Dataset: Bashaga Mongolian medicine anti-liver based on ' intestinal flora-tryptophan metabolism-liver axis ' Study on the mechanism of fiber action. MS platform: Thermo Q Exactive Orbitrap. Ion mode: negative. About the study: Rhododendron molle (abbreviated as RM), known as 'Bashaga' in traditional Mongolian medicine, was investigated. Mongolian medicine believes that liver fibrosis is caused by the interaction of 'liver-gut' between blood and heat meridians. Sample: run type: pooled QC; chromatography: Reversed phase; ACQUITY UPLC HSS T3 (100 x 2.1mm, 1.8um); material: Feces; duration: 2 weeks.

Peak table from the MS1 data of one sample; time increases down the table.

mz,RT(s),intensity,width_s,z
253.0712,200,3.1e5,13,-
939.6406,200,2.3e5,8,-
323.1614,200,2.1e5,8,-
196.0066,200,1.9e5,17,-
181.0135,200,1.6e5,13,-
435.2599,200,1.6e5,17,-
317.1605,200,1.5e5,23,-
505.2656,200,1.5e5,10,-
470.2607,200,1.5e5,21,-
498.2557,200,1.3e5,8,-
295.6092,200,1.1e5,15,-
439.1642,200,1.0e5,23,-
243.8990,200,9.0e4,19,-
154.0611,200,8.3e4,17,-
437.1483,200,6.7e4,21,-
176.0344,202,5.4e5,8,-
281.1394,202,5.2e5,27,1
289.0753,202,4.7e5,17,-
447.1301,202,3.9e5,11,-
211.0970,202,3.5e5,8,-
203.1283,202,3.4e5,27,-
237.0803,202,3.2e5,15,-
423.2967,202,3.0e5,11,-
399.0836,202,3.0e5,8,-
431.1742,202,3.0e5,36,-
456.2823,202,2.6e5,8,-
349.1324,202,2.4e5,32,-
303.1241,202,2.1e5,6,-
375.2025,202,2.1e5,32,-
227.0921,202,2.0e5,15,-
373.0953,202,2.0e5,13,-
393.2862,202,1.9e5,13,-
435.1676,202,1.7e5,12,-
440.2857,202,1.7e5,11,-
417.1954,202,1.7e5,36,-
425.2183,202,1.7e5,29,-
327.1451,202,1.6e5,38,-
315.1447,202,1.3e5,25,-
507.2805,202,1.1e5,8,-
435.2235,202,6.8e4,25,-
351.1474,202,6.4e4,13,-
591.3190,205,5.1e5,8,-
405.1198,205,4.9e5,10,-
285.1343,205,4.2e5,34,-
353.1273,205,3.8e5,15,-
287.0927,205,3.6e5,8,-
419.2109,205,3.3e5,17,-
369.2283,205,2.9e5,51,-
448.2816,205,2.8e5,10,-
339.0939,205,2.4e5,8,-
360.2109,205,2.4e5,23,-
407.2653,205,2.3e5,13,-
329.1607,205,2.1e5,40,-
403.1422,205,2.0e5,32,-
513.3071,205,1.8e5,19,-
511.2914,205,1.7e5,19,-
417.1199,205,1.7e5,13,-
135.9699,205,1.7e5,59,-
204.0296,205,1.7e5,10,-
401.1261,205,1.6e5,19,-
252.0334,205,1.5e5,13,-
468.2478,205,1.5e5,10,-
419.2289,205,1.2e5,17,-
489.1801,205,1.0e5,27,-
589.2675,205,8.9e4,19,-
225.0401,205,7.9e4,21,-
349.2020,207,5.3e5,13,-
209.0810,207,4.9e5,17,-
471.2427,207,3.7e5,13,-
297.1341,207,2.6e5,32,-
263.0960,207,2.6e5,15,-
417.2133,207,1.5e5,23,-
543.3179,207,1.4e5,27,-
429.1952,207,1.3e5,25,-
288.6196,207,1.3e5,34,-
401.1636,207,1.3e5,30,-
429.2493,207,1.2e5,8,-
179.0342,207,1.1e5,21,-
248.0926,209,5.5e5,6,-
283.1187,209,5.0e5,13,-
415.1795,209,3.8e5,17,-
530.2533,209,3.4e5,17,-
229.1078,209,3.3e5,21,-
347.2076,209,2.9e5,10,-
495.2962,209,2.9e5,30,-
381.1586,209,2.9e5,21,-
494.2880,209,2.4e5,11,-
171.1017,209,2.0e5,17,-
391.1405,209,1.9e5,19,-
267.0911,209,1.6e5,15,-
493.2806,209,1.5e5,34,-
397.2230,209,1.3e5,19,-
541.3019,209,1.3e5,30,-
439.2360,209,1.2e5,17,-
553.3020,209,1.1e5,23,-
371.1712,209,1.0e5,34,-
617.2992,209,9.1e4,32,-
539.2864,209,9.1e4,17,-
383.2078,211,5.2e5,25,-
481.1650,211,5.2e5,6,-
299.0950,211,5.0e5,13,-
351.1117,211,4.7e5,11,-
357.1919,211,4.7e5,32,-
571.2539,211,4.5e5,11,-
317.1064,211,4.4e5,15,-
351.2178,211,3.5e5,30,-
247.1549,211,3.2e5,13,-
433.1896,211,3.1e5,30,-
311.1501,211,3.0e5,19,-
373.1868,211,2.9e5,28,-
335.1170,211,2.9e5,17,-
429.1586,211,2.7e5,23,-
185.0812,211,2.4e5,8,-
449.1847,211,2.4e5,23,-
255.1237,211,2.3e5,38,-
437.2208,211,2.2e5,11,-
355.1763,211,2.2e5,25,-
249.0801,211,2.2e5,11,-
454.2664,211,2.0e5,23,-
523.2916,211,2.0e5,25,-
425.1850,211,2.0e5,19,-
327.1812,211,1.9e5,28,-
589.3039,211,1.9e5,15,-
439.2698,211,1.9e5,28,-
421.2810,211,1.9e5,15,-
345.1922,211,1.8e5,19,-
501.2166,211,1.5e5,32,-
377.1974,211,1.5e5,28,-
473.1850,211,1.4e5,34,-
451.2006,211,1.4e5,34,-
433.2441,211,1.4e5,28,-
341.1604,211,1.4e5,21,-
325.1310,211,1.4e5,19,-
217.1441,211,1.3e5,19,-
353.1603,211,1.2e5,36,-
432.1777,211,1.1e5,19,-
619.3148,211,1.0e5,25,-
421.1531,213,5.0e5,19,-
315.1814,213,4.7e5,38,-
313.1658,213,4.7e5,23,-
497.3123,213,4.6e5,30,-
401.2181,213,4.4e5,41,-
269.1395,213,3.8e5,38,-
405.2495,213,3.7e5,25,-
437.2541,213,3.2e5,26,-
321.1821,213,3.0e5,8,-
337.1327,213,3.0e5,15,-
621.2931,213,2.9e5,8,-
279.0909,213,2.8e5,15,-
447.1690,213,2.6e5,29,-
430.2809,213,2.5e5,9,-
261.1130,213,2.4e5,17,-
541.3384,213,2.0e5,32,-
409.2594,213,2.0e5,21,-
333.1375,213,1.9e5,21,-
452.2506,213,1.9e5,27,-
438.2708,213,1.8e5,28,-
445.1535,213,1.7e5,42,-
543.2626,213,1.5e5,15,-
535.3119,213,1.5e5,13,-
379.1428,213,1.4e5,36,-
406.2083,213,1.4e5,11,-
453.2157,213,1.4e5,23,-
465.1799,213,1.3e5,30,-
555.3171,213,1.3e5,34,-
471.1693,213,1.3e5,28,-
251.1287,213,1.3e5,15,-
601.3049,213,1.2e5,43,-
415.2336,213,1.1e5,45,-
559.2578,213,1.1e5,25,-
567.3174,213,1.1e5,17,-
228.0745,213,1.1e5,30,-
423.2028,213,1.1e5,17,-
371.2074,213,1.0e5,45,-
573.2727,213,9.8e4,32,-
599.2889,213,9.4e4,17,-
409.2232,215,3.9e5,26,-
267.1238,215,2.4e5,21,-
483.2063,215,2.1e5,26,-
537.3077,215,1.8e5,30,-
399.2024,215,1.4e5,38,-
615.2840,215,9.6e4,11,-
561.2737,215,8.7e4,23,-
359.1144,217,4.7e5,17,-
385.2234,217,4.5e5,34,1
365.2332,217,4.5e5,11,-
472.2451,217,4.3e5,9,-
514.2837,217,4.1e5,9,-
299.1864,217,4.1e5,26,-
337.1659,217,4.0e5,13,-
210.0767,217,3.8e5,6,-
279.1237,217,3.8e5,15,-
297.1706,217,3.7e5,34,-
525.3072,217,3.7e5,28,-
134.8638,217,3.4e5,37,-
293.1063,217,3.3e5,17,-
393.0651,217,3.1e5,11,-
433.1504,217,3.0e5,9,-
551.3230,217,2.7e5,17,1
489.2704,217,2.6e5,15,-
343.1763,217,2.4e5,21,-
575.2874,217,2.4e5,9,-
500.2977,217,2.3e5,15,-
408.2241,217,1.9e5,26,-
565.3207,217,1.8e5,9,-
450.2347,217,1.8e5,24,-
557.2783,217,1.6e5,21,-
407.2079,217,1.3e5,39,-
263.1289,217,1.2e5,28,-
340.1845,217,1.1e5,15,-
435.2390,217,1.1e5,32,-
527.2678,217,1.0e5,28,-
496.2997,217,1.0e5,17,-
321.1376,217,8.8e4,17,-
603.3210,217,8.0e4,22,-
345.1345,219,5.3e5,13,-
513.3433,219,5.1e5,24,1
132.8667,219,5.0e5,41,-
419.1354,219,4.2e5,15,-
381.2284,219,4.1e5,17,1
493.3007,219,4.0e5,11,-
378.1196,219,3.8e5,17,-
601.2296,219,3.2e5,9,-
420.2143,219,2.9e5,11,-
539.3223,219,2.5e5,32,1
507.2965,219,1.8e5,26,-
445.3283,219,1.7e5,9,-
253.1444,219,1.6e5,26,-
645.2550,219,1.5e5,9,-
569.3329,219,1.5e5,15,-
419.1845,219,1.5e5,17,-
499.3279,219,1.5e5,17,-
136.8620,219,1.4e5,43,-
413.1636,219,1.4e5,45,-
615.2452,219,1.4e5,21,-
419.2652,219,1.3e5,28,-
375.2389,219,1.0e5,11,-
512.2687,221,5.0e5,11,1
503.3016,221,3.4e5,23,1
483.2373,221,2.5e5,11,-
395.2082,221,2.3e5,17,-
482.2611,221,2.2e5,11,-
651.2909,221,2.1e5,11,-
445.2267,221,2.0e5,11,-
567.3531,221,1.5e5,32,-
599.2133,221,1.3e5,9,-
355.1221,224,5.0e5,11,-
339.1811,224,4.9e5,23,-
515.3125,224,4.0e5,11,-
391.2705,224,2.8e5,32,-
343.1194,224,2.4e5,11,-
581.1665,224,2.2e5,15,-
377.2911,224,1.7e5,6,-
257.1757,224,1.5e5,11,-
277.1080,224,1.5e5,17,-
463.2908,224,9.7e4,17,-
455.1746,224,8.7e4,24,-
485.2215,226,4.8e5,15,1
479.3015,226,4.5e5,24,1
377.1243,226,4.5e5,13,-
430.2268,226,4.2e5,15,-
633.2927,226,3.8e5,11,1
509.3121,226,3.6e5,26,1
537.3434,226,3.5e5,13,1
431.2293,226,2.2e5,15,-
407.3007,226,2.2e5,11,-
521.3120,226,2.0e5,22,-
329.1970,226,1.6e5,39,-
605.2982,226,1.6e5,11,-
525.3430,226,1.6e5,17,-
325.1656,226,1.5e5,17,-
457.1904,226,1.5e5,19,-
583.2945,226,1.4e5,17,-
387.2029,226,1.2e5,19,-
311.1865,226,9.5e4,37,-
505.2812,226,9.0e4,17,-
489.2498,226,8.1e4,17,-
355.2126,226,8.0e4,30,-
501.2857,226,7.8e4,9,-
671.2744,226,7.6e4,11,-
417.2283,226,6.4e4,24,-
483.2962,226,6.1e4,24,-
436.2787,226,5.7e4,20,-
375.2753,228,4.5e5,24,1
267.1602,228,4.4e5,19,-
353.2332,228,3.5e5,15,1
363.2389,228,3.0e5,11,-
325.2020,228,2.6e5,35,-
344.1503,228,2.6e5,9,-
523.3277,228,2.5e5,28,-
477.2858,228,2.3e5,37,-
379.2491,228,1.9e5,24,-
569.2784,228,1.8e5,28,-
309.1345,228,1.7e5,13,-
493.3174,228,1.5e5,52,-
549.3075,228,1.4e5,19,-
395.2440,228,1.3e5,39,-
541.2467,228,1.2e5,24,-
478.2921,228,1.2e5,24,-
489.2863,228,1.0e5,33,-
597.1973,228,9.7e4,7,-
397.2595,228,9.6e4,13,-
555.2629,228,8.6e4,30,-
342.2003,228,8.5e4,30,-
553.2474,228,7.4e4,17,-
521.3321,228,7.1e4,11,-
508.2998,228,6.7e4,17,-
391.2127,228,6.7e4,30,-
370.2319,228,5.6e4,26,-
351.0841,230,4.0e5,11,-
401.2543,230,3.7e5,15,-
139.1116,230,3.4e5,9,-
283.0611,230,3.2e5,9,-
255.1601,230,3.2e5,13,-
295.1549,230,3.0e5,15,-
413.2556,230,3.0e5,26,-
505.3177,230,2.5e5,22,-
183.1018,230,1.9e5,9,-
411.2051,230,1.9e5,13,-
199.1333,230,1.6e5,11,-
436.2551,230,1.6e5,19,-
211.0969,230,1.3e5,11,-
507.3326,230,1.0e5,28,-
465.2853,230,8.9e4,26,-
467.2108,230,8.0e4,24,-
445.2007,230,7.9e4,15,-
423.2414,230,7.3e4,22,-
487.3066,232,5.3e5,13,1
377.2808,232,4.1e5,9,-
269.1758,232,3.5e5,13,-
257.0817,232,3.5e5,9,-
607.3135,232,2.4e5,11,-
316.1351,232,2.1e5,13,2
585.2351,232,1.5e5,13,-
207.9305,232,1.1e5,35,-
463.3068,234,2.8e5,24,1
877.3660,234,2.5e5,9,-
239.0921,234,1.7e5,11,-
466.3253,234,9.3e4,26,-
329.1416,234,4.9e4,13,-
213.1126,237,1.9e5,15,-
569.3146,237,1.7e5,13,-
585.3098,237,5.6e4,41,-
547.2929,237,4.5e4,20,-
498.2892,239,4.6e5,11,1
523.1998,239,2.3e5,7,-
486.2709,239,2.3e5,11,-
459.2520,239,1.6e5,11,-
466.2658,239,1.4e5,9,-
441.2972,239,6.9e4,17,-
373.2596,241,4.3e5,37,1
496.2736,241,3.8e5,11,1
535.3275,241,3.6e5,15,1
419.2439,241,3.2e5,39,1
393.2284,241,2.5e5,35,1
433.2591,241,2.4e5,22,1
435.2747,241,2.4e5,11,-
611.3442,241,2.3e5,15,1
491.3015,241,2.2e5,33,1
467.2315,241,2.2e5,7,-
403.2488,241,2.1e5,28,1
449.2545,241,1.9e5,13,-
461.2908,241,1.9e5,26,-
491.2631,241,1.9e5,11,-
613.2291,241,1.6e5,15,-
551.3585,241,1.5e5,17,1
481.2805,241,1.4e5,15,-
449.2905,241,1.3e5,11,-
421.2261,241,1.3e5,9,-
465.2490,241,1.1e5,28,-
399.1479,241,1.0e5,11,-
309.1708,241,9.9e4,17,-
300.1895,241,8.6e4,9,-
539.3584,241,8.1e4,33,-
377.2332,241,7.9e4,26,-
401.2331,241,7.9e4,13,-
395.2914,241,5.8e4,13,-
447.2751,241,5.8e4,33,-
569.3694,241,5.3e4,15,-
494.3204,241,3.7e4,15,-
567.2991,243,4.3e5,13,-
473.3270,243,2.6e5,9,-
293.1393,243,2.6e5,11,-
347.1509,243,2.5e5,15,-
273.0766,243,2.1e5,9,-
555.2985,243,1.8e5,13,-
429.1944,243,1.4e5,20,-
146.9223,243,1.4e5,13,-
501.2852,243,1.3e5,17,-
414.2318,243,1.1e5,15,-
138.0185,243,1.0e5,7,-
307.1550,243,8.4e4,15,-
215.8799,243,6.7e4,30,-
213.8826,243,6.4e4,24,-
569.2781,243,5.1e4,11,-
170.8322,243,5.0e4,17,-
537.2534,243,4.1e4,37,-
221.0814,243,4.0e4,15,-
279.1601,245,2.6e5,13,-
111.0187,245,1.0e5,35,-
